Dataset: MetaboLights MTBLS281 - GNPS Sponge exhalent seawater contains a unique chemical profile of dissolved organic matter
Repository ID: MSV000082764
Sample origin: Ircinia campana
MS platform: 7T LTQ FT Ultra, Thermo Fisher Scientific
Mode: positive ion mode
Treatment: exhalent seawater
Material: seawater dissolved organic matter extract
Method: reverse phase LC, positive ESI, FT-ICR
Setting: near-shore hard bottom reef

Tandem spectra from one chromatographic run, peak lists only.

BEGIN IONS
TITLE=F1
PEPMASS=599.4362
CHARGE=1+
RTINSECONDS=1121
175.002 116
291.180 256
308.712 63
349.081 189
367.096 100
406.935 73
425.145 85
471.244 104
482.306 62
509.832 72
527.144 82
537.389 69
540.940 163
555.191 93
563.283 204
581.063 999
582.101 64
590.011 146
END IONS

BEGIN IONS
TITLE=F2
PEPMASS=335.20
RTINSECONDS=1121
190.965 97
203.029 410
217.111 201
226.152 637
229.101 100
231.074 480
243.123 125
245.135 303
259.085 139
263.105 140
271.162 309
275.161 96
277.119 147
284.144 190
288.053 100
289.106 252
299.133 282
317.063 999
END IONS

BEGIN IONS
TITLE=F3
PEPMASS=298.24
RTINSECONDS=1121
196.237 16
209.095 26
212.202 25
224.191 23
233.970 20
238.120 38
252.005 38
253.081 999
255.139 20
256.062 51
256.929 16
262.117 22
263.138 20
270.216 36
279.297 15
280.103 539
281.061 117
298.244 57
END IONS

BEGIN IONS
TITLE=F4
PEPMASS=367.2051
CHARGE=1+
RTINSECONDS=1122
251.100 41
303.067 49
307.136 51
310.319 48
321.024 183
322.256 56
323.091 53
324.140 73
331.082 148
334.936 49
337.201 133
339.240 42
349.125 767
350.147 115
352.151 999
353.256 301
END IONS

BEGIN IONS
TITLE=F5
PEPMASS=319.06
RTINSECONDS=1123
135.001 53
171.055 40
173.058 93
181.102 55
183.080 59
189.098 47
191.093 197
197.110 98
209.042 60
223.200 57
241.247 98
255.166 100
259.063 44
265.197 89
273.111 65
283.124 365
300.110 72
301.160 999
END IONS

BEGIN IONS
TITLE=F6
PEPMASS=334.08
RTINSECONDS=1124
272.110 159
273.011 100
287.177 257
288.057 175
289.233 185
290.181 96
292.185 83
297.212 166
298.087 138
305.177 120
306.093 232
315.148 902
316.046 999
317.173 164
END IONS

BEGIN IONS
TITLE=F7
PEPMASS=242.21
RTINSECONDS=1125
113.025 68
123.129 10
130.054 999
178.228 19
182.200 31
196.038 33
198.097 27
200.158 30
201.113 17
205.893 11
210.182 13
214.115 33
215.274 15
224.053 171
225.160 80
227.026 13
END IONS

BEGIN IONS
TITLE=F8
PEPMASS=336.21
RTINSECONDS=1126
202.999 240
217.088 306
218.149 248
226.118 361
227.095 404
231.078 354
232.043 226
245.132 284
246.079 202
264.203 184
271.138 411
272.192 428
284.159 256
285.193 275
289.147 276
290.044 337
318.172 999
319.070 208
END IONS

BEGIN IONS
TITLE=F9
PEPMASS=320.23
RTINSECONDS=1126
136.124 41
155.918 42
174.099 75
182.016 49
192.060 141
198.247 75
210.030 41
216.080 41
224.141 45
242.148 103
256.174 143
260.251 54
266.271 121
274.194 46
278.257 47
284.193 466
302.124 999
302.990 60
END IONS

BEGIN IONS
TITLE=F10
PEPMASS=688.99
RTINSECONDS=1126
412.163 48
475.096 68
521.485 56
530.154 49
546.266 56
563.013 75
568.393 54
585.148 49
608.076 63
630.367 69
643.137 80
643.694 83
644.412 145
645.314 56
656.453 181
670.174 795
671.213 999
674.800 133
END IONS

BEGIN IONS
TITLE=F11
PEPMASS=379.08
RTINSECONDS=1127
125.002 52
160.882 35
163.022 31
233.093 59
234.164 33
235.014 39
251.059 125
252.050 81
279.130 34
315.061 39
319.336 39
332.110 68
333.103 136
343.178 97
351.265 33
360.151 319
361.078 999
362.242 57
END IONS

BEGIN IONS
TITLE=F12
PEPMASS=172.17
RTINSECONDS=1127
59.918 40
111.997 17
115.960 383
130.013 999
144.014 16
153.981 44
157.129 25
END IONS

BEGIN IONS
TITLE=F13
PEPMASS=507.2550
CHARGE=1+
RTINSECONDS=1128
259.212 31
345.207 60
379.012 32
419.334 51
425.309 58
443.199 85
444.324 76
445.135 61
447.186 60
453.152 46
461.188 78
463.169 80
471.197 151
472.282 40
474.935 40
488.230 45
489.047 999
489.652 102
END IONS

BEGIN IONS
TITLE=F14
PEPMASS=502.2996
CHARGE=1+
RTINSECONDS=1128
231.111 105
305.318 60
323.230 214
374.309 55
375.249 71
387.172 134
419.931 63
421.271 73
430.391 55
438.070 65
439.294 119
456.003 162
457.072 191
458.304 111
466.176 190
466.895 206
484.195 999
485.148 283
END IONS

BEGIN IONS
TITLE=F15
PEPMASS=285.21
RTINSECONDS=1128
112.918 33
181.110 66
187.145 29
189.161 33
201.226 36
202.912 26
211.130 37
215.178 41
221.141 34
225.107 95
235.118 82
239.191 109
243.095 54
249.193 166
256.972 64
267.039 999
268.046 44
285.208 46
END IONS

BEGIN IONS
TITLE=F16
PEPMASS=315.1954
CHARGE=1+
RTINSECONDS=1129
133.083 31
185.074 49
188.147 26
211.154 23
217.047 27
223.168 26
241.088 77
245.113 23
251.084 49
255.247 72
259.154 51
269.161 171
270.333 26
271.185 38
279.104 130
287.078 77
297.095 999
297.890 148
END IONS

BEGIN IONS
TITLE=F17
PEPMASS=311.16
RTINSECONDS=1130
119.066 150
131.060 63
157.012 475
174.937 343
182.970 50
207.042 19
219.207 40
223.168 22
225.115 24
237.062 199
251.178 44
255.013 218
265.220 76
269.063 40
275.141 66
283.034 31
293.049 999
294.182 24
END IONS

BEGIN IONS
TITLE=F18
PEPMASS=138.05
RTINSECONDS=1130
69.010 112
82.096 64
93.965 73
95.055 46
96.004 999
108.952 19
110.137 361
111.041 80
117.124 30
118.038 38
119.913 178
121.108 87
END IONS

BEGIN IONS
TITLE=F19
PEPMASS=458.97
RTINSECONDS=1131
287.085 26
330.145 12
331.185 16
395.117 15
396.924 344
397.946 75
413.149 28
414.166 13
422.221 10
423.101 46
430.728 11
440.188 93
440.977 999
441.913 167
END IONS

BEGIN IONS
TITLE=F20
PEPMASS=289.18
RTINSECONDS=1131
149.048 43
177.044 34
189.018 41
191.008 72
195.099 25
203.171 23
205.135 37
215.082 43
225.145 23
229.116 112
233.130 53
243.240 118
247.217 23
253.099 96
257.110 23
261.260 55
271.135 999
272.125 25
END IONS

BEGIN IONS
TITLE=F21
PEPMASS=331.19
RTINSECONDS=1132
185.042 22
189.095 34
203.193 27
239.264 29
241.086 29
251.043 23
253.140 61
257.199 39
261.113 23
267.087 47
270.961 60
277.145 25
285.198 154
287.131 37
295.087 251
303.177 55
313.051 999
314.194 34
END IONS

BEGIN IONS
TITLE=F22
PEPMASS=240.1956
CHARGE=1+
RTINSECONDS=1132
94.981 19
109.091 13
110.940 97
128.065 120
130.059 999
180.132 15
187.121 15
222.058 96
223.053 146
END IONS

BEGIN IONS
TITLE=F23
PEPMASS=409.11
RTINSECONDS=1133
171.062 58
249.185 47
263.080 36
308.110 36
335.121 49
345.203 141
349.138 120
351.256 85
363.066 233
365.306 126
372.267 101
373.071 268
381.212 89
390.189 108
391.078 999
392.421 55
END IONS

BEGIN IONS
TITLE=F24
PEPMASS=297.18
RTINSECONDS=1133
157.050 53
159.070 86
173.055 74
197.109 62
209.219 93
211.037 114
233.170 57
235.143 49
237.112 246
241.126 91
251.073 628
252.143 54
253.116 239
255.134 88
261.093 128
269.066 120
279.131 999
280.212 55
END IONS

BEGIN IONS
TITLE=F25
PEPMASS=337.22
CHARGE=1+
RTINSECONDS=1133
190.942 31
219.141 18
221.252 27
249.099 23
251.081 19
259.177 31
263.088 79
265.066 24
273.116 18
275.289 26
277.171 31
279.162 34
291.135 46
293.223 33
301.165 143
305.284 140
319.091 999
320.183 35
END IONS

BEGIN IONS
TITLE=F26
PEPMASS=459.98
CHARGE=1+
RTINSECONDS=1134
287.074 21
396.988 381
398.018 111
398.936 14
423.184 11
440.961 999
441.995 248
442.925 36
END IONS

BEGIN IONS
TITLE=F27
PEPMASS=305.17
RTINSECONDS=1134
163.041 303
203.119 31
215.188 28
217.128 49
231.073 51
241.231 68
243.206 37
245.001 61
247.088 99
259.079 209
261.248 31
263.140 69
269.206 163
275.249 28
277.029 48
286.197 81
287.171 999
288.152 67
END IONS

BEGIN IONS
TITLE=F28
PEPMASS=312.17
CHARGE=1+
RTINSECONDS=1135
118.896 60
131.053 39
132.022 29
157.061 207
158.149 323
174.944 159
175.969 238
237.049 37
238.251 110
255.161 55
256.099 183
266.058 35
267.272 47
268.192 33
276.245 54
284.138 36
294.106 999
295.078 65
END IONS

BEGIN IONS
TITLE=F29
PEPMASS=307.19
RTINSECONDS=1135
164.999 35
173.059 32
217.115 29
229.190 35
231.182 35
233.124 42
243.243 46
245.188 33
247.091 148
261.039 125
263.123 35
265.025 75
271.143 122
279.236 110
288.173 47
289.041 999
290.132 61
307.194 75
END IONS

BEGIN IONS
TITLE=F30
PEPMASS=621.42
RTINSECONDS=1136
215.072 57
331.406 58
389.283 126
392.968 53
429.403 56
431.166 102
437.162 53
447.490 54
449.126 68
451.078 72
504.311 64
558.245 78
563.531 344
577.306 120
578.272 86
585.221 383
603.084 999
603.793 72
END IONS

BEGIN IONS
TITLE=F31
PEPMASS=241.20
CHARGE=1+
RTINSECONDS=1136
110.937 104
111.891 55
128.023 63
129.031 125
130.082 665
131.057 748
171.069 21
177.077 25
181.071 38
183.191 45
187.151 49
195.135 38
197.059 33
199.162 39
205.144 43
213.157 60
223.118 999
224.106 85
END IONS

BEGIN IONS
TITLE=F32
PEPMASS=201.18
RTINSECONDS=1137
111.114 11
145.038 70
155.190 29
157.113 27
159.045 159
159.946 20
165.134 11
169.140 13
171.962 19
173.062 999
183.075 683
END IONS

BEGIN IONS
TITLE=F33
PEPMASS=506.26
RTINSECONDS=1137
195.246 64
288.936 91
393.667 66
408.085 80
426.297 79
442.206 61
443.293 99
452.210 71
460.126 88
461.198 368
462.358 200
463.317 66
469.369 61
470.257 157
471.034 127
487.380 180
488.270 999
489.216 529
END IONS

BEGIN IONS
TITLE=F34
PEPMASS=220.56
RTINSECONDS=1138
135.108 116
137.100 108
147.025 116
148.075 121
161.085 173
162.018 173
164.949 93
175.058 296
176.104 118
177.089 94
178.062 297
178.999 400
192.026 350
193.063 159
202.103 999
203.030 975
203.984 98
204.960 96
END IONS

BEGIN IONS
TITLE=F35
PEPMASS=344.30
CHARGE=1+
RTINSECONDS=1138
202.999 11
218.142 12
240.202 277
241.231 999
244.213 11
257.104 11
285.140 16
290.203 19
296.117 15
298.128 35
299.084 40
300.176 33
301.134 18
303.165 14
312.272 15
326.147 197
327.131 65
335.126 24
END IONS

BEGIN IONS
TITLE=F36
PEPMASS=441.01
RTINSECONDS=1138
235.078 53
241.184 45
313.025 69
359.165 42
362.934 42
377.199 147
379.188 101
381.040 58
382.194 81
387.349 62
395.195 290
396.062 95
397.094 338
405.153 140
409.146 83
422.160 327
423.121 999
423.910 82
END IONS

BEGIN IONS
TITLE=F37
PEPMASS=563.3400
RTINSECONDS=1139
419.128 154
420.307 17
473.237 15
475.426 19
482.108 16
509.412 19
517.182 88
518.559 20
519.245 31
520.065 37
526.565 15
527.289 56
530.960 22
544.260 17
545.102 310
546.000 17
553.723 24
563.345 999
END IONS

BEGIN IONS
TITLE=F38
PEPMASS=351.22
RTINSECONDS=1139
203.196 63
235.144 37
251.171 66
259.291 60
269.251 32
276.955 45
279.193 40
287.145 63
289.070 47
291.180 51
292.090 38
293.299 49
305.232 124
305.998 61
315.235 237
332.370 127
333.077 999
334.067 145
END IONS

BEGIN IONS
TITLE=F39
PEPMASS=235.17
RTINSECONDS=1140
119.010 43
121.032 80
132.919 59
149.000 105
151.054 47
158.964 55
161.085 116
163.163 42
165.085 88
175.077 308
177.057 53
179.016 290
189.118 161
191.020 66
193.108 183
207.022 131
217.059 999
218.005 74
END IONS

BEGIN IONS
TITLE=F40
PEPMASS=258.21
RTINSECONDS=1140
128.975 41
130.081 999
180.090 27
180.838 27
198.145 72
199.169 95
211.106 42
212.064 98
214.079 62
215.135 82
216.039 57
216.974 63
226.113 27
230.208 98
230.986 59
240.136 717
240.995 209
244.176 24
END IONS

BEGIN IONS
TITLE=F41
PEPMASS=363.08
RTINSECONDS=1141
175.140 53
189.165 38
217.207 150
218.152 81
235.104 293
252.846 88
285.331 32
299.083 33
303.132 48
305.112 87
316.222 42
317.213 88
318.150 47
327.163 115
331.189 51
335.183 47
344.075 153
345.115 999
END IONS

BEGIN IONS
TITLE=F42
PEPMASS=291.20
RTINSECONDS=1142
128.138 22
189.034 23
201.060 26
217.142 44
227.105 21
229.116 22
231.116 74
233.088 28
235.052 26
245.146 117
246.151 30
247.198 31
249.062 43
255.075 41
261.112 21
263.103 40
273.093 999
273.932 50
END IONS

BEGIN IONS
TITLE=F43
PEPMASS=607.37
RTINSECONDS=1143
387.149 33
463.258 999
464.298 163
478.992 32
501.818 35
519.397 54
526.163 38
529.238 38
544.392 60
545.059 36
546.468 55
549.358 32
561.175 42
563.274 112
571.006 109
575.264 35
589.095 493
590.106 56
END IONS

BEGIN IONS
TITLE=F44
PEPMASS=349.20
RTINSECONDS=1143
175.021 30
257.051 34
261.251 37
265.170 86
267.173 37
275.160 41
277.131 58
285.300 73
289.156 57
291.210 70
302.695 54
303.210 154
304.191 30
305.168 48
313.117 140
321.188 68
331.037 999
332.202 50
END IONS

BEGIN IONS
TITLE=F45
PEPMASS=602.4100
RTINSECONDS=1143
171.110 130
265.092 31
303.101 32
346.948 44
415.452 53
467.361 33
474.266 32
497.738 26
530.234 27
537.585 63
549.001 42
556.241 32
566.454 30
567.104 62
583.896 148
584.492 88
585.254 999
592.633 24
END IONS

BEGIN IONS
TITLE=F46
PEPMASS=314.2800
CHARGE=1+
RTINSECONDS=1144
160.171 34
173.127 36
214.102 44
215.124 40
230.184 78
242.019 41
252.193 44
254.235 132
256.226 37
258.025 73
268.016 63
269.171 929
270.130 56
271.965 113
278.169 117
286.115 115
296.203 999
297.087 248
END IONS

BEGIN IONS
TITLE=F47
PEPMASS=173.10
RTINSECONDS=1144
59.973 17
64.901 10
66.899 79
87.963 45
94.916 657
102.111 18
113.036 13
116.116 290
116.981 76
127.021 17
128.951 109
130.111 740
131.051 368
131.856 199
143.065 234
145.031 999
155.046 290
158.115 56
END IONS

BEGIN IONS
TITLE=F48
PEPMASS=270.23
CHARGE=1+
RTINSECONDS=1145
99.930 112
100.943 66
130.097 21
156.038 800
157.078 999
188.132 21
200.137 46
202.186 25
210.063 69
211.114 22
216.110 22
224.135 80
226.192 65
228.149 51
242.196 29
252.064 400
253.085 67
255.170 30
END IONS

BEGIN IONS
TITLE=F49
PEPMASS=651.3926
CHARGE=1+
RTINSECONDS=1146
271.298 74
336.111 59
435.109 59
505.407 104
506.323 58
507.399 533
523.374 117
563.294 115
566.366 57
591.235 76
593.355 77
605.236 170
607.275 148
614.974 73
615.587 63
632.364 67
633.137 999
633.996 102
END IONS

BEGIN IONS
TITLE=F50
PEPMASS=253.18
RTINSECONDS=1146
106.924 229
123.027 50
124.983 169
147.169 114
179.183 41
181.070 100
189.186 50
193.132 64
197.050 40
201.105 41
203.162 49
206.985 84
211.017 48
217.075 202
221.079 42
225.109 65
235.073 999
236.057 37
END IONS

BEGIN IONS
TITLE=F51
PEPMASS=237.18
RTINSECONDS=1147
107.057 41
108.979 28
123.092 29
149.105 29
151.126 55
165.019 59
167.095 57
177.045 257
178.027 29
179.081 73
180.928 57
191.072 89
193.173 55
195.011 133
209.166 65
219.111 999
220.021 47
222.136 43
END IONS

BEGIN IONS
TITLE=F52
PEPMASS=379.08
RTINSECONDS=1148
151.155 34
162.964 43
233.142 111
251.103 159
252.040 66
288.979 36
303.092 55
315.086 72
319.087 55
323.263 66
325.050 32
333.067 300
335.113 71
343.080 142
350.320 40
360.212 191
361.051 999
362.078 33
END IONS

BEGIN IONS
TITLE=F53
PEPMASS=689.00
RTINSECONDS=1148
264.175 51
297.306 52
323.007 89
396.202 57
408.991 39
486.227 42
591.337 38
608.247 60
609.125 66
613.809 83
626.289 42
627.487 59
644.268 199
644.913 99
645.577 98
653.239 159
670.073 360
671.064 999
END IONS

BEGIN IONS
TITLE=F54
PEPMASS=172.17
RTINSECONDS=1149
73.981 20
89.062 26
116.037 385
130.084 999
131.003 20
144.117 22
153.913 30
155.048 36
END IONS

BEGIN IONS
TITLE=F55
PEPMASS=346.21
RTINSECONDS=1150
109.036 17
155.010 32
171.181 23
172.048 516
218.200 30
243.138 20
246.053 289
275.198 28
286.226 27
292.132 999
300.275 73
301.202 63
310.147 93
310.974 39
318.098 38
327.332 30
328.107 616
329.114 65
END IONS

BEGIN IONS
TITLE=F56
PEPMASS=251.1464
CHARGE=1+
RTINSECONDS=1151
163.044 145
175.024 10
177.017 78
179.042 210
191.005 999
199.087 64
200.130 492
201.084 55
203.998 31
205.074 929
222.990 11
231.144 10
233.065 528
END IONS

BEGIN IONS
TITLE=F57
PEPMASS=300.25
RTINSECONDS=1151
154.994 10
169.955 11
211.014 15
212.082 14
237.108 49
240.144 21
241.120 36
242.147 11
245.202 10
254.155 22
255.085 999
257.165 20
258.110 53
264.086 31
268.266 20
272.330 10
282.086 268
283.034 338
END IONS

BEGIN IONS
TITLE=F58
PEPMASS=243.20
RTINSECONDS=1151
109.006 21
132.977 15
142.961 28
151.079 12
159.064 26
169.099 23
171.098 14
183.073 55
185.015 31
187.098 35
189.083 100
197.024 43
198.174 19
201.025 53
207.143 780
215.133 45
225.051 999
226.026 59
END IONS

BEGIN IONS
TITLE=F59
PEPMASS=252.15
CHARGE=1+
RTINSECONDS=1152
163.037 147
163.969 103
177.047 68
178.037 40
179.016 219
180.061 120
191.024 999
192.069 599
199.165 65
200.097 524
201.114 313
202.164 30
204.176 44
205.092 894
206.048 542
233.095 415
234.088 437
235.101 15
END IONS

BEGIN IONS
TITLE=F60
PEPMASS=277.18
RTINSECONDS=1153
175.114 41
177.104 44
189.106 40
191.064 30
203.130 61
213.085 28
215.078 47
217.072 59
218.943 51
220.903 128
231.155 242
233.176 47
235.214 192
241.026 66
249.142 180
259.104 999
260.234 64
262.213 67
END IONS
